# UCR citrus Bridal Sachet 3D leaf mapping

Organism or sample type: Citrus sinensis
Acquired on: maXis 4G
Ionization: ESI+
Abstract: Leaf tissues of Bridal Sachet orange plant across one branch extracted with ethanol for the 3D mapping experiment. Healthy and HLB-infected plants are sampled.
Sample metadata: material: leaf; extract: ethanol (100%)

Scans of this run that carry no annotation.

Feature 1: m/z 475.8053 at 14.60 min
133.083	100
459.283	54
464.816	52
177.110	49
165.091	33
475.802	28
113.130	28
304.201	28
89.056	26
209.111	24
305.158	24
472.761	24
473.280	23
121.061	21
408.751	21
311.693	20
221.144	20
144.075	19
467.288	18
193.125	18
465.824	17
87.038	15
175.101	15
345.746	15
411.729	15
409.262	15
147.078	15
461.282	15
236.152	14
315.179	14
243.118	14
275.236	14
411.228	14
412.250	14
465.314	13
467.801	13

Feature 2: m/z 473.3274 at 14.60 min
89.055	100
133.082	56
121.059	46
459.283	46
464.811	43
465.312	39
411.232	38
221.140	33
234.192	29
467.301	29
279.150	26
177.115	25
233.185	21
321.247	20
277.219	19
409.255	18
462.263	17
199.118	16
309.184	16
311.696	15
361.248	15
443.293	15
119.056	15
144.072	15
243.152	15
268.163	15
418.266	15
117.085	15
471.772	14
147.081	13
255.192	13
278.200	13
400.241	13
218.170	12

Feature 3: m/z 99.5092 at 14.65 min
97.007	100
98.002	35
92.944	18
88.001	8

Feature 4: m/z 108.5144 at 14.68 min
98.007	100
97.006	72
87.001	57
101.010	41
88.005	33

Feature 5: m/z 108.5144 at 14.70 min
87.000	100
96.006	80
85.998	22
106.012	18
97.007	15
96.976	13
95.009	12
105.024	9
105.010	8
77.992	8
98.914	6
97.951	5

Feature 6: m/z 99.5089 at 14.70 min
97.006	100
88.001	46
96.008	40
98.003	36
87.001	32
89.000	12
97.133	9
85.018	8
87.918	5

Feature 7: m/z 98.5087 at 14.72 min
87.000	100
96.007	50
97.006	37
77.992	7
88.108	6
90.012	5
93.916	4
90.941	4

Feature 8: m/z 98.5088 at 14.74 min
87.000	100
96.006	75
97.005	19
90.944	5
84.015	4

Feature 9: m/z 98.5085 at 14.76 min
87.000	100
96.006	86
97.008	15

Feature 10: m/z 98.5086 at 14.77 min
87.000	100
96.006	43
97.003	11
77.995	9
88.001	6
88.020	5
90.943	4

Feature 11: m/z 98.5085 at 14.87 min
87.000	100
96.005	93
77.994	11
86.003	8

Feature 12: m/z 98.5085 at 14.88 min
96.006	100
87.000	83
77.995	9
95.007	5

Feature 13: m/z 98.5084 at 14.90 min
87.000	100
96.006	87
97.006	5
77.994	5

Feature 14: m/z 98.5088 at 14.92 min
87.000	100
96.006	70
77.994	8
95.006	6
97.007	5
90.943	4

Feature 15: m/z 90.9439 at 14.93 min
87.000	100
87.999	19
90.943	9
88.020	6
89.000	5

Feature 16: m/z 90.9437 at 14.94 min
87.000	100
88.001	86
79.018	36
90.945	32
88.018	20

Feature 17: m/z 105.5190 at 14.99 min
87.000	100
96.007	44
99.008	17
98.007	13
97.009	9
86.886	9
81.010	8
87.999	8
88.963	4
